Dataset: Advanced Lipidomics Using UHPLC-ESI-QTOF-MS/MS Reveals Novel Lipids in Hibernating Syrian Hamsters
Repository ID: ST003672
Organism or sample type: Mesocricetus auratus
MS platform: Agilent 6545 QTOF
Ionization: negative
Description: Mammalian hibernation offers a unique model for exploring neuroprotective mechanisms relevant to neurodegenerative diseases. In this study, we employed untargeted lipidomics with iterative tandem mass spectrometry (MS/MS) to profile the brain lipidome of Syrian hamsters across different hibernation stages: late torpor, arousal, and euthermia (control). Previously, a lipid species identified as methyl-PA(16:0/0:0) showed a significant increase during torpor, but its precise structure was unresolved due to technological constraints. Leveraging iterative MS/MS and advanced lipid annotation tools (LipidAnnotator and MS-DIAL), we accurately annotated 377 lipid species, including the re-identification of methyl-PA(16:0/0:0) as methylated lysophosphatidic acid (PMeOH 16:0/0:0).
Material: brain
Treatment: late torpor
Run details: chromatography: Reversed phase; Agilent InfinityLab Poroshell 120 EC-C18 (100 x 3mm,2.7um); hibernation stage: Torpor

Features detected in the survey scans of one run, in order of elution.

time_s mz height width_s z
23 102.974 8.4e2 8 -
28 169.973 8.6e2 30 -
33 469.027 9.5e2 35 -
33 102.975 8.9e2 7 -
41 347.047 4.8e3 2 -
41 403.008 3.1e3 2 -
41 629.155 3.4e3 2 -
41 607.173 3.2e3 3 -
41 613.139 2.0e3 2 -
41 284.087 1.8e3 2 -
41 371.087 1.4e3 2 -
41 241.081 1.4e3 3 -
42 121.029 5.9e3 3 -
42 165.019 4.4e3 3 -
42 423.032 3.8e3 2 -
42 181.014 3.2e3 4 -
42 302.099 2.3e3 3 -
42 382.099 1.8e3 3 -
42 606.073 1.4e3 2 -
42 305.214 1.3e3 2 -
42 367.029 1.1e3 2 -
42 581.275 1.1e3 2 -
42 425.033 9.1e2 2 -
42 158.973 5.5e3 3 -
42 290.978 4.5e3 3 -
42 144.066 3.3e3 3 -
42 629.274 1.8e3 3 -
42 246.989 1.8e3 2 -
42 560.139 1.5e3 2 -
42 615.259 1.5e3 3 -
42 377.135 1.5e3 2 -
42 224.022 1.4e3 4 -
42 194.996 1.0e3 2 -
43 241.014 6.4e3 2 -
43 519.113 6.2e3 2 -
43 420.082 5.9e3 2 -
43 470.108 5.6e3 2 -
43 333.059 4.5e3 2 -
43 207.015 4.4e3 2 -
43 168.975 4.3e3 2 -
43 300.042 3.7e3 2 -
43 163.023 3.6e3 3 -
43 445.053 3.3e3 2 -
43 188.983 3.1e3 2 -
43 173.082 2.8e3 3 -
43 446.096 2.6e3 2 -
43 315.081 2.5e3 2 -
43 442.073 2.1e3 2 -
43 626.204 2.0e3 2 -
43 439.049 2.0e3 3 -
43 392.063 1.9e3 2 -
43 317.099 1.8e3 3 -
43 334.022 1.8e3 3 -
43 244.045 1.2e3 3 -
43 281.044 1.2e3 2 -
43 100.076 1.1e3 2 -
43 643.290 1.1e3 3 -
43 359.123 1.0e3 2 -
43 169.061 7.4e3 2 -
43 114.019 6.9e3 3 -
43 260.077 6.1e3 2 -
43 129.019 6.0e3 2 -
43 249.004 5.8e3 2 -
43 200.056 5.7e3 2 -
43 1010.025 5.6e3 3 1
43 192.032 5.6e3 2 -
43 155.046 5.2e3 2 -
43 339.032 5.0e3 2 -
43 170.046 5.0e3 2 -
43 101.072 4.9e3 2 -
43 220.045 4.7e3 2 -
43 126.019 4.4e3 2 -
43 268.013 4.4e3 2 -
43 294.076 4.3e3 2 -
43 324.093 4.3e3 2 -
43 131.035 4.1e3 2 -
43 226.036 3.8e3 4 -
43 182.045 3.8e3 4 -
43 111.008 3.6e3 3 -
43 230.103 3.5e3 2 -
43 254.033 3.5e3 2 -
43 100.040 3.5e3 4 -
43 106.981 3.4e3 2 -
43 292.050 3.4e3 2 -
43 207.028 3.4e3 3 -
43 196.027 3.1e3 2 -
43 283.066 3.0e3 2 -
43 160.061 2.9e3 2 -
43 182.012 2.9e3 3 -
43 142.051 2.8e3 3 -
43 156.030 2.7e3 3 -
43 116.035 2.6e3 2 -
43 251.057 2.6e3 2 -
43 212.021 2.6e3 2 -
43 428.055 2.5e3 2 -
43 261.074 2.5e3 2 -
43 301.065 2.5e3 3 -
43 208.028 2.4e3 2 -
43 289.033 2.3e3 1 -
43 134.864 2.2e3 2 -
